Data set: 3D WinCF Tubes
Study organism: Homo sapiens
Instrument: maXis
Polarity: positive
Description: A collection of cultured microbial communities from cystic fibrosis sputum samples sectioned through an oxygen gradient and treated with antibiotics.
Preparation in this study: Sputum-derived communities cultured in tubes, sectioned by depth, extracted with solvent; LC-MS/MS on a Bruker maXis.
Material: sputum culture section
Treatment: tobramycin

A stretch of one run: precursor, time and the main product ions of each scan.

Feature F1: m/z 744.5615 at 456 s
Mass:
135.0441,146.9825,184.0747,264.2457,265.2482,269.0987,308.2931,350.2663,418.2350,601.5153,602.5269,603.5356,604.5338,605.5472
Height:
93,112,1000,89,151,92,89,100,85,158,104,344,203,547

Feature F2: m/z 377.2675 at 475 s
Mass:
125.0067,147.0994,167.0888,175.0363,182.0872,183.0930,184.0762,195.1028,196.1003,203.0341,203.1468,237.1071,310.1879,362.3825
Height:
428,463,401,395,1000,510,435,422,456,361,415,367,442,401

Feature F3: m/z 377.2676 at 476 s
Mass:
105.0691,107.0732,125.0066,143.0862,182.0838,182.9073,184.0743,195.0918,210.9760,212.1441,226.0989,237.1130,256.8371,264.2637
Height:
227,223,215,219,1000,250,277,346,212,250,215,238,219,227

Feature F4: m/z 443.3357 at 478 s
Mass:
133.0623,149.1312,155.0118,163.1395,184.0730,185.0993,189.1263,216.1230,236.1280,314.9739,342.1987,364.2952,423.3723,443.3332
Height:
109,98,91,94,109,89,104,98,111,99,91,86,109,1000

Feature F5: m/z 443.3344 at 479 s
Mass:
125.0042,147.1231,168.0765,172.9983,182.1899,184.0741,219.2053,223.1223,261.0042,290.2474,292.9664,378.2636,441.3849,443.3353
Height:
104,104,95,102,110,99,90,133,84,92,84,102,122,1000

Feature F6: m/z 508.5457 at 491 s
Mass:
90.0630,102.0910,107.0856,135.0026,138.0570,143.0840,282.3240,284.3008,339.2346,368.3441,369.3383,370.3507,431.2958,508.5450
Height:
105,100,102,100,122,110,115,118,105,107,158,107,105,1000

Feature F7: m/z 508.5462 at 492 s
Mass:
97.0569,184.0788,229.0167,242.2865,256.2632,280.2868,291.2343,304.6982,335.0917,339.3627,365.1501,369.3391,449.2975,508.5471
Height:
110,186,112,106,106,112,108,157,131,114,112,253,110,1000

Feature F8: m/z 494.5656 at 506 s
Mass:
152.0880,154.1271,155.0100,184.0749,186.9457,242.2831,283.1692,284.1803,349.0281,351.3046,419.2759,466.2963,492.3718,494.5634
Height:
90,107,91,104,93,93,124,97,93,146,94,101,97,1000

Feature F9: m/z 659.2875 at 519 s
Mass:
219.1762,393.1534,395.0897,525.1840,526.1768,527.1890,581.2344,582.2454,583.2479,584.2455,637.3055,638.3030,639.3123,659.2886
Height:
16,16,20,31,21,19,24,36,119,22,24,39,70,1000

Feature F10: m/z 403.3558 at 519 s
Mass:
60.8903,105.0831,107.0896,134.1193,148.0781,151.1091,153.1293,164.0728,173.1382,184.0705,213.1643,301.1275,367.3360,385.3492
Height:
541,438,541,479,815,459,473,479,486,1000,500,445,767,575

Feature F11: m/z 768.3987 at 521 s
Mass:
86.0977,120.9685,130.0972,132.1036,133.1024,164.0104,184.0728,185.0747,581.2376,599.5504,605.5474,617.3295,627.5262,637.3031
Height:
336,120,198,1000,113,137,892,207,287,108,108,113,171,233

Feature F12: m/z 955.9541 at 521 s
Mass:
98.9815,318.2956,319.1668,319.2538,320.1570,321.2317,325.3062,337.2818,354.2655,581.2472,637.3051,638.0669,638.3040,639.3079
Height:
77,138,117,84,107,88,85,79,98,204,1000,79,665,195

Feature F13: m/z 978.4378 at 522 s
Mass:
339.1130,342.2962,344.1171,345.2427,637.3043,638.3044,639.3138,654.3322,659.2852,659.7895,660.2891,661.2946,677.2747,782.5604
Height:
125,276,129,143,589,330,292,195,1000,158,286,189,133,160

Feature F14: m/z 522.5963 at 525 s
Mass:
123.1180,133.0854,181.7853,184.0715,189.0392,238.1150,270.3229,295.2066,322.3196,349.3777,366.4046,516.4931,520.5760,522.5970
Height:
75,91,70,82,74,74,134,71,87,77,75,75,78,1000

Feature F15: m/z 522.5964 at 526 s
Mass:
136.9356,166.1007,175.0360,184.0747,202.1086,210.1162,243.1162,264.2649,271.1044,456.0301,488.5289,508.3974,514.5699,522.5956
Height:
51,53,53,68,53,65,58,61,54,63,56,60,53,1000

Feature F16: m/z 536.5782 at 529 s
Mass:
88.0762,95.1161,110.9920,123.0474,133.0833,184.0706,185.1591,226.1108,228.1240,280.2701,281.2917,284.2921,397.3657,536.5767
Height:
211,99,93,95,120,95,95,90,109,114,99,347,155,1000

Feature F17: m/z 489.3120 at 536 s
Mass:
107.0464,179.1069,201.0559,202.0515,213.1121,290.2240,299.1438,354.1796,363.1734,458.1424,469.3708,483.3450,486.5109,489.3112
Height:
57,58,61,62,57,75,61,64,57,62,63,57,64,1000

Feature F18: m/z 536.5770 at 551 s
Mass:
84.0834,97.1019,155.0071,165.0521,267.2822,267.8187,282.8384,283.2899,284.0801,406.1801,411.2276,427.2265,506.4007,536.5762
Height:
41,71,37,36,43,37,40,35,35,36,37,36,36,1000

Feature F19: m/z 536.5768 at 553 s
Mass:
102.0910,184.0719,194.0740,251.1759,252.1251,282.2852,284.2938,285.3013,305.1009,323.1662,324.3358,330.2769,377.2021,536.5771
Height:
76,80,63,50,49,75,219,74,49,47,57,50,57,1000

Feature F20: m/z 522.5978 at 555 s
Mass:
89.0583,98.9827,140.0729,158.0187,177.1067,184.0720,270.3167,275.2014,287.1708,339.1648,364.9828,519.2886,520.5734,522.5975
Height:
55,56,46,59,48,70,109,49,49,53,49,45,65,1000

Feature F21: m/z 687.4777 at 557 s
Mass:
184.0746,252.2698,279.1176,284.2574,308.2923,445.1795,477.2631,549.4887,549.5692,550.5154,577.5175,632.2703,685.4343,687.4832
Height:
499,131,153,124,114,169,114,133,118,1000,146,116,518,310

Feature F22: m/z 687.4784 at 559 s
Mass:
105.0729,173.1188,184.0773,202.9772,227.1791,254.2567,319.2255,391.2550,547.4743,550.5185,551.5172,685.4312,685.5056,687.4839
Height:
192,181,378,179,205,174,257,238,246,1000,249,655,267,251

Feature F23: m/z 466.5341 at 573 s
Mass:
122.0572,125.0045,184.0773,190.1726,210.0561,215.0466,230.2429,238.2196,258.0047,285.2878,361.3692,401.0010,441.3319,466.5337
Height:
110,104,129,108,114,156,108,133,125,135,114,118,129,1000

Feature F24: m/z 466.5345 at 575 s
Mass:
143.0791,160.0367,174.9993,179.1789,184.0767,282.1569,314.3327,326.3056,377.2875,423.3277,426.3395,464.3073,464.4260,466.5351
Height:
122,118,134,130,132,120,139,250,279,165,116,128,167,1000

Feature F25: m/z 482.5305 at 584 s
Mass:
85.0266,86.0931,105.0709,141.0981,151.9901,158.0936,213.2377,242.2863,254.2838,290.2443,309.9845,335.3607,480.5493,482.5332
Height:
144,159,218,164,159,144,172,195,164,128,141,185,746,1000

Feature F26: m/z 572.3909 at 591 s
Mass:
125.0841,202.1231,230.1228,248.1282,249.1629,266.1381,267.1479,288.1223,400.2477,401.2490,460.2677,512.3688,513.3765,572.3917
Height:
169,155,142,290,124,338,131,149,132,275,310,242,132,1000

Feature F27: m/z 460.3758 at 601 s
Mass:
132.1010,175.1148,201.0980,292.1335,305.2531,320.0178,418.2263,418.3301,418.3848,419.3287,420.3266,458.2867,458.4789,460.3742
Height:
95,112,116,120,125,105,88,592,93,264,135,127,95,1000

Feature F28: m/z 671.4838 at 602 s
Mass:
83.0837,89.0581,136.0923,138.0566,237.2258,267.2354,284.2638,311.3084,353.1622,399.1707,467.5329,535.4749,669.4463,671.4832
Height:
141,137,141,161,143,148,152,141,185,172,165,150,170,1000

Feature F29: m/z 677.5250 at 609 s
Mass:
177.0887,267.2277,294.2931,337.2334,421.2581,518.5090,519.4936,536.5026,536.5925,537.5063,538.5167,539.5228,674.4927,675.4779
Height:
57,64,67,64,70,78,60,1000,59,346,103,111,71,92

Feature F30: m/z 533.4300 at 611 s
Mass:
111.1243,173.1089,256.2647,284.2949,307.8054,378.2988,395.4045,399.2758,469.3895,491.3834,492.3947,530.5555,531.3658,533.4324
Height:
226,258,409,638,226,308,237,237,229,731,298,251,384,1000

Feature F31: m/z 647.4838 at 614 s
Mass:
89.0618,109.1003,184.0722,252.2701,264.2691,292.3040,335.2214,366.2283,632.6289,644.5341,644.5920,645.4790,645.5911,647.4835
Height:
111,103,241,179,520,120,264,118,120,134,118,369,144,1000

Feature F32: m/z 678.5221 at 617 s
Mass:
121.0794,252.2666,270.2833,308.2891,536.5010,537.5072,538.5139,539.5242,539.5862,607.3681,675.5250,676.5161,676.6121,676.6263
Height:
72,110,72,72,1000,435,186,242,81,76,72,114,78,119

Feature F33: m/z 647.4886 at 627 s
Mass:
169.1282,178.1302,184.0749,264.2716,280.2715,282.2780,335.2239,336.2221,423.3056,519.3730,603.4641,608.4210,645.4697,647.4897
Height:
111,123,141,581,103,157,195,153,103,160,103,122,272,1000

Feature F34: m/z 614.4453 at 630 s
Mass:
75.9996,95.0854,142.1278,158.1718,231.1765,265.2673,295.2761,310.3044,313.2794,502.2376,502.3164,504.3183,571.3758,614.4407
Height:
93,100,88,92,92,89,89,95,105,89,224,92,113,1000

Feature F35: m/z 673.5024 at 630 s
Mass:
229.1372,334.2011,335.2175,336.2220,339.2846,391.2466,392.2542,437.7728,533.4590,536.5004,584.5048,671.4892,671.6328,673.5024
Height:
54,62,245,53,78,109,71,50,56,142,57,83,49,1000

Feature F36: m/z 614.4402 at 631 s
Mass:
130.0553,223.0636,230.8405,313.2744,330.1470,389.8698,390.1925,454.3684,502.3117,503.3166,610.8874,611.3887,611.6393,614.4377
Height:
126,113,113,178,113,115,239,140,176,120,132,120,109,1000

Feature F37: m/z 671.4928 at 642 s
Mass:
83.0608,149.1371,231.2101,265.2742,266.2739,299.3052,333.2046,333.2365,377.2695,389.2319,391.2496,463.2694,632.6194,671.4950
Height:
170,234,144,150,152,140,212,159,140,335,232,140,140,1000

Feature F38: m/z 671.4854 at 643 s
Mass:
203.1220,227.1376,264.2678,282.2720,337.2351,339.2960,341.2984,359.2148,389.2345,470.7077,471.8858,668.5587,669.4930,671.4836
Height:
103,94,114,94,96,158,132,108,287,101,100,131,101,1000

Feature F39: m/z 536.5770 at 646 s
Mass:
255.2880,264.2684,281.2956,282.2792,283.2845,284.2969,299.3049,300.3040,309.3271,352.8120,492.5496,493.4008,534.5659,536.5775
Height:
51,50,97,641,160,119,230,65,67,53,97,53,75,1000

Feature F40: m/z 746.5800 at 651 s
Mass:
86.0991,139.0847,184.0747,185.0812,267.2715,301.0218,341.3001,487.3586,603.5381,604.5482,605.5498,618.5057,743.5803,744.6135
Height:
148,176,1000,162,167,148,137,139,306,181,220,155,258,186

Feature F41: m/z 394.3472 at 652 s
Mass:
156.0809,156.1082,169.0890,170.1192,177.1255,188.1195,189.1160,244.1687,245.9206,270.0228,272.1416,280.1970,368.2110,394.3463
Height:
124,150,130,130,133,111,146,130,117,137,159,122,113,1000

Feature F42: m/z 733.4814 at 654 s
Mass:
152.0017,184.0726,185.0741,207.1037,279.0906,280.0883,297.0917,353.1664,503.2496,673.4542,730.5184,730.6862,731.5103,733.4808
Height:
58,1000,91,63,121,60,76,68,59,107,93,69,80,596

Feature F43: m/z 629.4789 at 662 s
Mass:
107.0838,128.0726,133.0857,150.0923,173.1507,226.0636,291.1946,305.6712,339.2463,341.3108,442.6532,502.4953,568.5972,629.4791
Height:
198,152,166,201,158,160,187,203,238,155,160,160,190,1000

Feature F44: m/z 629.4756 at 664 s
Mass:
124.0859,168.0381,180.1412,194.1846,313.2655,319.2275,355.0781,376.2525,384.3503,498.0299,560.3682,572.8695,627.4694,629.4741
Height:
372,378,378,448,570,552,372,372,378,372,413,390,459,1000

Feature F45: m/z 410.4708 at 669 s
Mass:
125.0375,128.0159,140.0186,148.0844,168.0455,178.9977,184.0757,224.1122,294.1824,332.2351,349.8008,350.2507,379.6955,410.4703
Height:
102,112,92,95,102,95,95,107,119,187,99,226,95,1000

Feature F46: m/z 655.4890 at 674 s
Mass:
97.1059,119.0843,144.1131,147.1187,161.1276,211.0598,243.2271,245.2413,263.2677,312.9845,319.2274,337.2714,375.2646,655.4906
Height:
124,99,104,95,99,96,119,148,95,96,109,170,127,1000

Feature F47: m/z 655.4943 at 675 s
Mass:
105.0693,127.8771,146.0313,155.1785,177.0597,286.2193,317.2206,319.2256,457.3489,526.3038,585.2850,588.5359,639.4262,655.4962
Height:
101,103,118,170,114,98,100,113,101,105,106,136,124,1000

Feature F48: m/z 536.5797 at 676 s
Mass:
84.0782,89.0548,123.1161,135.1138,243.2131,254.2846,281.2968,282.2829,284.2983,361.3509,369.3527,471.3640,534.5533,536.5782
Height:
81,95,90,120,99,81,83,521,185,101,102,95,160,1000

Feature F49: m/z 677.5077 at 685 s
Mass:
264.2814,340.3009,415.2364,420.3641,435.2859,436.2969,536.4933,590.4741,591.4828,630.2486,659.4807,674.5093,675.5214,677.5071
Height:
45,39,40,41,93,52,63,93,97,40,70,77,72,1000

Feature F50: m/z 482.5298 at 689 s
Mass:
100.0802,113.1299,226.2499,228.2322,230.2454,240.2624,254.2879,255.2870,256.2638,258.2856,464.5188,465.5119,480.5479,482.5290
Height:
70,72,96,73,69,66,96,95,128,144,132,79,807,1000

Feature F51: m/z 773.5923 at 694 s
Mass:
95.0829,121.0968,184.0749,186.0822,221.0869,239.2354,308.2539,320.2202,369.0911,492.3271,504.3681,577.5596,771.6056,773.5851
Height:
170,153,1000,158,153,145,172,167,140,140,209,148,515,689

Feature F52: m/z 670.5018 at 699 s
Mass:
99.0766,117.0968,148.1136,204.1572,302.2843,309.2851,312.2918,327.3461,330.1972,558.3766,601.3386,638.5144,651.6208,670.5023
Height:
137,109,128,105,112,100,114,100,107,112,105,100,116,1000

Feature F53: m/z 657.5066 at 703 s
Mass:
97.1019,109.0985,111.0779,116.0794,164.0117,207.1704,291.1833,308.2632,320.2173,327.2669,572.5842,588.5239,655.4922,657.5046
Height:
133,125,141,131,135,125,123,176,143,129,137,141,211,1000

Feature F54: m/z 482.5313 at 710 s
Mass:
95.0870,226.2551,242.2834,254.2866,258.2826,268.2971,282.3145,283.3167,284.3013,289.0199,464.5223,465.5246,480.5509,482.5314
Height:
93,80,93,209,83,72,74,127,93,80,93,100,1000,365

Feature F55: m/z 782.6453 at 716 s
Mass:
125.0976,146.9841,184.0726,227.1284,228.1264,483.3651,509.3805,577.5192,597.4828,713.6311,721.4805,722.4790,723.5549,780.5444
Height:
307,595,1000,480,181,841,412,444,205,178,344,271,176,268

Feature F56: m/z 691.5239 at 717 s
Mass:
128.0331,136.0835,139.1148,239.2331,330.3384,435.2755,518.3702,549.4857,551.4967,604.4907,673.5075,673.5439,687.4020,691.5255
Height:
75,76,76,71,86,75,81,76,83,114,73,75,83,1000

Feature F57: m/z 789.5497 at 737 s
Mass:
103.1222,164.0075,184.0754,184.1020,279.0887,282.1042,297.0920,297.1608,402.0293,519.3853,677.4302,786.6019,787.5983,789.5485
Height:
155,144,1000,146,140,133,172,157,138,162,181,201,531,705

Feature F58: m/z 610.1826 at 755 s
Mass:
147.0649,167.0541,221.0829,239.0968,281.0490,285.0125,287.0050,299.0620,344.9742,355.0693,356.0707,357.0683,400.9911,418.9940
Height:
373,248,522,720,327,336,254,521,242,1000,490,252,258,314

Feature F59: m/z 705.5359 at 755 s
Mass:
181.0752,184.0755,435.2816,436.2888,566.5543,600.4939,616.4741,618.5085,619.5024,639.4896,640.4927,688.5375,703.5389,705.5358
Height:
56,329,101,116,53,57,56,77,82,196,109,80,89,1000

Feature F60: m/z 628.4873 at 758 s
Mass:
124.0905,150.9969,196.9871,203.1446,329.2590,355.1123,542.5330,560.4997,561.5032,562.5593,590.9866,613.5532,626.4669,626.5989
Height:
93,99,85,80,96,83,85,1000,219,118,82,98,85,94

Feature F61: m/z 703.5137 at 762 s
Mass:
101.0713,120.9696,132.1013,145.0669,164.0069,184.0740,213.0226,321.1683,326.2793,349.2556,435.2830,591.3860,700.6943,703.5107
Height:
88,76,85,75,104,484,75,80,143,86,95,196,98,1000

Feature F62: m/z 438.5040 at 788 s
Mass:
97.1020,150.0629,162.1082,176.0663,185.8986,242.2806,243.0951,254.1367,257.1084,341.7733,347.1635,353.1784,434.8580,438.5049
Height:
54,51,43,48,42,45,44,52,45,45,44,53,51,1000

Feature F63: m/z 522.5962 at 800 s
Mass:
117.9804,174.9072,184.0736,202.1087,209.0458,226.0421,264.2683,270.3181,286.8475,341.8352,360.1492,378.8599,474.1549,522.5938
Height:
111,100,102,119,131,137,107,168,100,107,127,133,125,1000
